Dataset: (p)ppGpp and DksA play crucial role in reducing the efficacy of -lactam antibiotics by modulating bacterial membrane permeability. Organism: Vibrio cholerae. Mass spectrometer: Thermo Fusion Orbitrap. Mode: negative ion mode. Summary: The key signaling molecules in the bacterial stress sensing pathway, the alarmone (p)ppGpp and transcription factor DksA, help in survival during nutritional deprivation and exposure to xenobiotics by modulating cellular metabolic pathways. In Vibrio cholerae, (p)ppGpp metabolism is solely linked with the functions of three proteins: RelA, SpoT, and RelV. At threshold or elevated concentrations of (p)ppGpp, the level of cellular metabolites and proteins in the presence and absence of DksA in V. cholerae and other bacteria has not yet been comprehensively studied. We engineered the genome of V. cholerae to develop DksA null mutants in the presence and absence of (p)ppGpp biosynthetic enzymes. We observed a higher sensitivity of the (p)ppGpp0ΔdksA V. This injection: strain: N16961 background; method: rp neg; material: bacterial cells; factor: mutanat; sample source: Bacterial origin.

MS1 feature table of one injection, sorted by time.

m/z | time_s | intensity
146.9232 | 606 | 1.8e4
554.9885 | 606 | 1.8e4
646.4543 | 606 | 1.6e4
440.9781 | 606 | 1.5e4
598.9955 | 606 | 1.4e4
779.5197 | 606 | 1.2e4
782.4956 | 606 | 1.2e4
141.0556 | 608 | 1.0e4
665.0228 | 608 | 9.9e3
815.5068 | 609 | 2.9e4
769.0105 | 609 | 1.4e4
675.0072 | 609 | 1.2e4
502.9754 | 609 | 9.0e3
921.4905 | 609 | 8.8e3
842.4700 | 609 | 8.7e3
636.9913 | 609 | 8.2e3
393.1720 | 611 | 3.2e4
490.2190 | 611 | 1.7e4
750.5279 | 611 | 1.4e4
730.5405 | 611 | 1.2e4
307.1376 | 611 | 1.1e4
680.9979 | 611 | 8.6e3
733.5030 | 613 | 2.6e4
249.1532 | 613 | 2.2e4
774.4830 | 613 | 1.9e4
772.4753 | 613 | 9.0e3
387.1146 | 613 | 8.6e3
453.2262 | 615 | 3.0e4
91.0134 | 615 | 1.1e4
265.2007 | 617 | 2.9e4
323.1068 | 618 | 3.6e4
469.1103 | 618 | 2.3e4
713.0043 | 620 | 5.2e3
661.4647 | 622 | 2.4e4
604.2661 | 622 | 1.5e4
351.2907 | 622 | 1.1e4
91.0138 | 622 | 9.5e3
99.0086 | 622 | 6.6e3
188.9980 | 622 | 6.5e3
382.1307 | 624 | 3.8e4
355.1116 | 624 | 2.9e4
501.1154 | 624 | 2.2e4
321.1530 | 624 | 1.3e4
617.2955 | 624 | 1.3e4
427.1111 | 624 | 9.0e3
272.9805 | 624 | 5.7e3
399.0262 | 624 | 5.0e3
297.0885 | 625 | 2.0e4
357.1086 | 625 | 1.0e4
479.0140 | 625 | 6.6e3
672.9916 | 625 | 6.6e3
421.0111 | 625 | 6.4e3
295.0014 | 625 | 6.1e3
632.9985 | 625 | 5.8e3
719.5315 | 627 | 2.5e4
775.5395 | 627 | 1.4e4
759.4435 | 627 | 7.9e3
260.9967 | 627 | 6.4e3
613.0118 | 627 | 6.1e3
785.4591 | 629 | 2.8e4
377.2731 | 629 | 2.0e4
619.4348 | 629 | 1.1e4
371.2441 | 629 | 8.9e3
855.4620 | 629 | 8.0e3
389.2101 | 629 | 7.1e3
449.0232 | 629 | 6.7e3
415.0211 | 629 | 6.6e3
648.9916 | 629 | 5.8e3
178.9936 | 629 | 5.3e3
543.2131 | 631 | 7.6e3
550.9948 | 631 | 6.9e3
615.0084 | 631 | 6.7e3
137.0355 | 631 | 6.7e3
317.0036 | 631 | 6.4e3
388.9855 | 631 | 6.3e3
274.9962 | 631 | 6.2e3
901.5335 | 633 | 3.4e4
313.2385 | 633 | 3.3e4
535.2405 | 633 | 1.7e4
295.2280 | 633 | 1.4e4
587.2411 | 633 | 1.4e4
513.2588 | 633 | 1.3e4
210.9999 | 633 | 7.5e3
531.0262 | 633 | 7.1e3
343.0000 | 633 | 7.1e3
416.9987 | 633 | 6.5e3
488.9983 | 633 | 5.2e3
702.4722 | 634 | 3.7e4
381.2049 | 634 | 8.7e3
751.4882 | 634 | 7.5e3
497.0240 | 634 | 5.8e3
447.0079 | 634 | 5.7e3
159.0661 | 634 | 5.7e3
581.5267 | 634 | 5.6e3
419.0133 | 634 | 5.1e3
689.4412 | 636 | 1.3e4
598.5168 | 636 | 9.9e3
746.4532 | 636 | 9.7e3
694.5094 | 636 | 8.2e3
510.2920 | 636 | 7.1e3
103.0035 | 636 | 7.0e3
299.1604 | 638 | 1.4e4
396.1465 | 638 | 1.4e4
662.2716 | 638 | 9.6e3
333.0182 | 638 | 8.7e3
301.0118 | 638 | 8.2e3
165.0192 | 638 | 6.9e3
132.9424 | 638 | 6.1e3
317.0230 | 638 | 5.4e3
470.1977 | 640 | 1.3e4
383.1898 | 640 | 1.1e4
311.2381 | 641 | 3.5e4
369.1273 | 641 | 1.6e4
311.2263 | 641 | 1.2e4
283.2644 | 641 | 1.2e4
271.2281 | 641 | 6.2e3
309.7129 | 643 | 3.6e4
312.6350 | 643 | 3.5e4
447.1435 | 643 | 2.9e4
183.0115 | 643 | 2.0e4
549.2448 | 643 | 2.0e4
77.9175 | 643 | 1.1e4
645.3270 | 643 | 1.1e4
425.1491 | 643 | 7.1e3
431.5578 | 643 | 6.0e3
311.1016 | 645 | 3.0e4
441.1269 | 645 | 7.9e3
205.0094 | 645 | 5.6e3
311.2339 | 647 | 1.9e4
399.0261 | 647 | 5.7e3
674.4765 | 648 | 2.3e4
974.6535 | 648 | 1.8e4
648.4614 | 648 | 1.4e4
998.6533 | 648 | 1.4e4
315.0073 | 648 | 9.1e3
321.2102 | 648 | 7.1e3
392.9973 | 648 | 5.3e3
299.2595 | 650 | 2.6e4
685.4817 | 650 | 1.1e4
822.4524 | 650 | 1.0e4
206.9886 | 650 | 9.7e3
91.0136 | 650 | 9.4e3
477.0176 | 650 | 5.6e3
725.4721 | 652 | 1.4e4
429.0168 | 652 | 5.7e3
632.9992 | 652 | 5.3e3
469.0102 | 652 | 5.3e3
561.0370 | 652 | 4.6e3
749.4728 | 654 | 1.2e4
303.0074 | 654 | 1.0e4
565.0113 | 654 | 8.5e3
91.0131 | 654 | 8.3e3
581.5265 | 654 | 7.4e3
581.0061 | 654 | 7.2e3
144.0665 | 654 | 6.1e3
285.0169 | 654 | 6.0e3
298.9962 | 654 | 5.4e3
665.0047 | 654 | 4.7e3
315.0273 | 654 | 4.1e3
464.2783 | 655 | 1.9e4
218.9884 | 655 | 1.1e4
798.4522 | 655 | 1.0e4
579.0271 | 655 | 8.2e3
481.0123 | 655 | 7.2e3
645.0190 | 655 | 7.0e3
547.0013 | 655 | 6.9e3
733.0292 | 655 | 5.8e3
508.9855 | 655 | 5.4e3
242.9863 | 655 | 5.4e3
607.0210 | 655 | 5.4e3
394.9946 | 655 | 5.2e3
615.0452 | 655 | 4.9e3
406.9955 | 655 | 4.9e3
143.0348 | 655 | 4.8e3
700.4923 | 657 | 2.1e4
531.0089 | 657 | 9.1e3
339.0078 | 657 | 7.3e3
439.0014 | 657 | 6.9e3
356.9989 | 657 | 6.9e3
171.0662 | 657 | 6.3e3
463.0216 | 657 | 6.1e3
617.0045 | 657 | 5.5e3
726.4760 | 657 | 5.2e3
283.0013 | 659 | 1.1e4
382.9948 | 659 | 8.7e3
615.0084 | 659 | 7.4e3
88.0038 | 659 | 5.7e3
531.0264 | 659 | 5.3e3
400.9855 | 659 | 5.2e3
356.9792 | 659 | 5.2e3
137.0355 | 659 | 4.9e3
529.3055 | 661 | 2.2e4
361.1670 | 661 | 1.8e4
988.6690 | 661 | 1.4e4
399.0094 | 661 | 8.2e3
326.7508 | 662 | 2.5e4
323.6293 | 662 | 2.5e4
325.2507 | 662 | 1.4e4
146.9873 | 662 | 5.9e3
325.1116 | 666 | 2.5e4
